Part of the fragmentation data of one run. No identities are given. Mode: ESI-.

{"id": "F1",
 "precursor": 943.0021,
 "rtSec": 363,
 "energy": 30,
 "peakList": [[860.993, 474], [844.947, 166], [779.003, 986], [762.966, 52], [739.006, 301], [696.988, 999], [656.993, 341], [615.016, 94], [614.984, 541], [574.998, 144], [532.970, 73], [450.983, 87], [410.981, 148], [141.021, 321]]}

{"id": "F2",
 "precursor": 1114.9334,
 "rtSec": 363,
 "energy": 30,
 "peakList": [[1114.946, 487], [1073.956, 193], [1033.408, 29], [1032.943, 999], [1032.857, 56], [992.442, 35], [992.000, 35], [991.951, 87], [950.932, 526], [868.942, 78], [868.915, 108], [786.923, 84], [704.905, 41], [141.018, 172]]}

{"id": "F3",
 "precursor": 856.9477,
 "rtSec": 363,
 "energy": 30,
 "peakList": [[734.968, 116], [712.982, 122], [712.938, 81], [652.955, 62], [630.967, 15], [630.947, 115], [529.040, 56], [447.033, 168], [223.021, 59], [141.017, 999], [59.014, 68]]}

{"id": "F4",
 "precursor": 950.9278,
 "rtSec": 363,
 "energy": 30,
 "peakList": [[950.935, 73], [868.972, 35], [868.920, 999], [786.933, 679], [786.906, 235], [704.917, 515], [638.933, 30], [622.950, 49], [622.916, 157], [622.888, 44], [540.918, 69], [540.895, 27], [141.018, 379], [59.015, 33]]}

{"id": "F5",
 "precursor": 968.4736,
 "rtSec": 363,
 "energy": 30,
 "peakList": [[804.968, 18], [803.952, 27], [721.959, 17], [639.950, 32], [223.017, 85], [141.016, 999], [59.014, 73]]}

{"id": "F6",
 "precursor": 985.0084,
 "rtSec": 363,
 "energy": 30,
 "peakList": [[985.019, 21], [903.006, 174], [821.006, 759], [820.928, 12], [739.002, 999], [656.997, 582], [574.992, 167], [492.985, 61], [410.987, 46], [328.981, 15], [305.022, 18], [141.016, 27]]}

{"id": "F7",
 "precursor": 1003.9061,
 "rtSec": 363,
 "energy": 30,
 "peakList": [[963.445, 570], [962.915, 285], [921.913, 766], [633.020, 173], [469.031, 149], [305.018, 120], [223.016, 274], [141.029, 136], [141.015, 999], [59.012, 167], [50.984, 33]]}

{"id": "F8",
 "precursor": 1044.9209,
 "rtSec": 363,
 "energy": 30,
 "peakList": [[1003.970, 130], [1003.923, 607], [1003.887, 217], [962.912, 340], [921.949, 311], [921.889, 208], [799.040, 290], [715.040, 256], [553.037, 257], [552.017, 129], [305.022, 179], [223.024, 123], [141.016, 999], [59.014, 152]]}

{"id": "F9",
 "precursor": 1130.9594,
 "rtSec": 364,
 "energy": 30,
 "peakList": [[1130.975, 429], [1069.356, 108], [1049.009, 53], [1048.963, 999], [966.971, 639], [966.940, 192], [884.966, 257], [884.933, 245], [802.954, 70], [802.936, 47], [720.952, 66], [141.018, 78]]}

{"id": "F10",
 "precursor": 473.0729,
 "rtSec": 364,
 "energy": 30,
 "peakList": [[331.042, 14], [328.982, 107], [286.973, 235], [249.048, 176], [248.984, 37], [246.981, 999], [227.063, 202], [204.968, 85], [167.044, 13], [145.062, 275], [143.021, 22], [141.016, 276], [59.015, 19]]}

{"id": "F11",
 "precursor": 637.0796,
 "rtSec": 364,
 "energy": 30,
 "peakList": [[495.058, 52], [450.978, 118], [413.049, 134], [412.995, 48], [410.986, 780], [368.974, 370], [331.044, 139], [330.988, 55], [328.985, 999], [286.977, 62], [249.047, 48], [246.982, 114], [227.066, 97], [141.017, 87]]}

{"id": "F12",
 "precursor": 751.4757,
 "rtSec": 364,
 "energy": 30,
 "peakList": [[223.020, 142], [141.018, 999], [59.015, 131]]}

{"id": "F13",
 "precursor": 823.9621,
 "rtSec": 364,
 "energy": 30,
 "peakList": [[698.000, 651], [696.988, 300], [679.971, 383], [656.991, 219], [615.989, 999], [614.976, 482], [599.952, 453], [597.962, 394], [575.994, 341], [533.985, 537], [533.009, 274], [532.980, 405], [410.988, 221], [141.017, 276]]}

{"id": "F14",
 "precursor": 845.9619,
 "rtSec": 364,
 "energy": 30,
 "peakList": [[763.973, 125], [763.937, 89], [719.910, 86], [681.960, 999], [680.957, 139], [637.942, 54], [599.966, 459], [598.964, 131], [598.945, 196], [517.937, 67], [516.948, 134], [434.948, 212], [305.025, 65], [141.017, 586]]}

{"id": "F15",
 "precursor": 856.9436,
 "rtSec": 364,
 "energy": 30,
 "peakList": [[734.939, 91], [712.956, 268], [630.974, 84], [548.955, 52], [447.033, 24], [141.016, 999], [59.015, 47]]}

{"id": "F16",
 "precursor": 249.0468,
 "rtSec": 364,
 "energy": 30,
 "peakList": [[227.217, 53], [226.277, 33], [223.782, 40], [223.145, 53], [222.983, 53], [167.045, 315], [150.019, 76], [149.034, 152], [143.027, 53], [99.008, 44], [59.015, 999]]}

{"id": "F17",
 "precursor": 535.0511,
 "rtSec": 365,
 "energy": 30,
 "peakList": [[516.951, 714], [474.939, 617], [458.900, 99], [434.948, 999], [392.931, 184], [370.934, 134], [352.953, 140], [330.990, 228], [328.983, 210], [288.981, 150], [249.047, 117], [246.985, 160], [141.016, 763], [59.013, 289]]}

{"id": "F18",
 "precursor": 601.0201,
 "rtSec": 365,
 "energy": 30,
 "peakList": [[538.932, 58], [474.942, 377], [456.938, 53], [437.014, 307], [436.944, 110], [434.948, 120], [392.940, 999], [355.012, 225], [354.945, 38], [352.950, 342], [310.933, 163], [273.010, 37], [141.017, 118], [59.017, 33]]}

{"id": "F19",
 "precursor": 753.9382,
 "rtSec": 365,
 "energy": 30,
 "peakList": [[728.892, 231], [671.832, 74], [627.841, 214], [590.014, 208], [508.004, 289], [507.983, 193], [425.992, 647], [410.984, 405], [142.017, 68], [141.015, 999], [59.016, 153]]}

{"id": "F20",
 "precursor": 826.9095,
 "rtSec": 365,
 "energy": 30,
 "peakList": [[765.020, 78], [744.907, 561], [720.946, 171], [683.018, 148], [662.910, 999], [638.964, 107], [638.936, 269], [601.011, 348], [598.951, 104], [580.899, 273], [556.948, 284], [540.919, 99], [519.013, 97], [141.019, 143]]}

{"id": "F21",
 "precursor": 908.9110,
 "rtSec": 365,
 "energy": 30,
 "peakList": [[826.963, 169], [826.916, 999], [802.960, 600], [786.921, 330], [744.923, 354], [744.899, 418], [728.898, 127], [720.963, 474], [704.937, 250], [683.031, 446], [682.988, 123], [662.917, 424], [580.921, 128], [516.944, 134]]}

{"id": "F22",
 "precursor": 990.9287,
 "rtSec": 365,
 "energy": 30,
 "peakList": [[946.724, 309], [929.050, 245], [928.937, 184], [908.927, 999], [868.970, 355], [868.929, 770], [847.010, 468], [846.949, 292], [826.949, 231], [826.891, 318], [744.909, 219], [720.945, 270], [662.899, 414], [141.015, 405]]}

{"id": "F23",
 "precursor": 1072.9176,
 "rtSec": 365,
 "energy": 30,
 "peakList": [[990.944, 266], [990.899, 999], [950.927, 522], [141.013, 276]]}

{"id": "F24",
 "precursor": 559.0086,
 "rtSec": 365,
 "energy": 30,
 "peakList": [[476.873, 108], [434.953, 129], [432.893, 103], [395.007, 147], [394.871, 122], [371.043, 142], [355.008, 255], [352.948, 999], [331.054, 112], [312.911, 109], [270.943, 91], [249.048, 331], [141.015, 249], [59.013, 109]]}

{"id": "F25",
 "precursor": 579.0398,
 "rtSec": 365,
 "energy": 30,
 "peakList": [[564.894, 61], [437.005, 23], [434.946, 377], [434.866, 19], [390.869, 22], [371.048, 36], [368.981, 21], [354.999, 29], [352.944, 999], [331.049, 101], [289.035, 42], [270.941, 166], [249.044, 89], [141.015, 48]]}

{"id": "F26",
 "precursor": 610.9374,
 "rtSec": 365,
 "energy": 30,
 "peakList": [[466.954, 999], [384.972, 121], [384.949, 60], [365.029, 59], [302.946, 215], [283.033, 207], [141.017, 512], [59.015, 107]]}

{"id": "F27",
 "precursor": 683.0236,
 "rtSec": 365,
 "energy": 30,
 "peakList": [[556.943, 552], [519.006, 295], [518.962, 266], [516.954, 137], [474.945, 999], [437.051, 72], [437.009, 361], [434.949, 468], [392.955, 86], [392.935, 231], [355.016, 65], [352.943, 154], [310.935, 61], [141.015, 133]]}

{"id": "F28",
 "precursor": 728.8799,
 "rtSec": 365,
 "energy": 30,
 "peakList": [[666.803, 154], [646.885, 313], [646.856, 76], [564.910, 35], [564.875, 999], [504.995, 17], [482.880, 500], [400.891, 75], [400.863, 217], [141.016, 111], [59.016, 11]]}

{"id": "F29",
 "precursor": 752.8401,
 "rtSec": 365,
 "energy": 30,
 "peakList": [[752.836, 47], [670.903, 119], [670.839, 999], [628.844, 87], [588.883, 168], [588.840, 615], [588.803, 56], [506.831, 52], [141.015, 109]]}

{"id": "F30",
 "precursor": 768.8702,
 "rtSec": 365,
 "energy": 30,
 "peakList": [[686.888, 537], [686.866, 72], [662.906, 351], [624.998, 444], [624.978, 580], [604.904, 67], [604.877, 772], [580.918, 559], [522.867, 999], [141.021, 146]]}

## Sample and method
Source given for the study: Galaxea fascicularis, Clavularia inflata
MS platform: ABI Sciex 6600 TripleTOF
Study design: Two symbiotic corals, the stony coral Galaxea fascicularis and the soft coral Clavularia inflata, were exposed to acute heat stress (33 °C for 72 h) or kept at 27 °C. Whole holobiont metabolomes were compared to identify lineage-specific thermal responses.
Material: whole coral holobiont
Method: HILIC, negative mode
Time: 72 h
Treatment: heat stress (33 °C)
Project: Lineage-Specific Thermal Tolerance Mechanisms in Stony and Soft Corals: Insights from Photophysiology and Metabolomics
Accession: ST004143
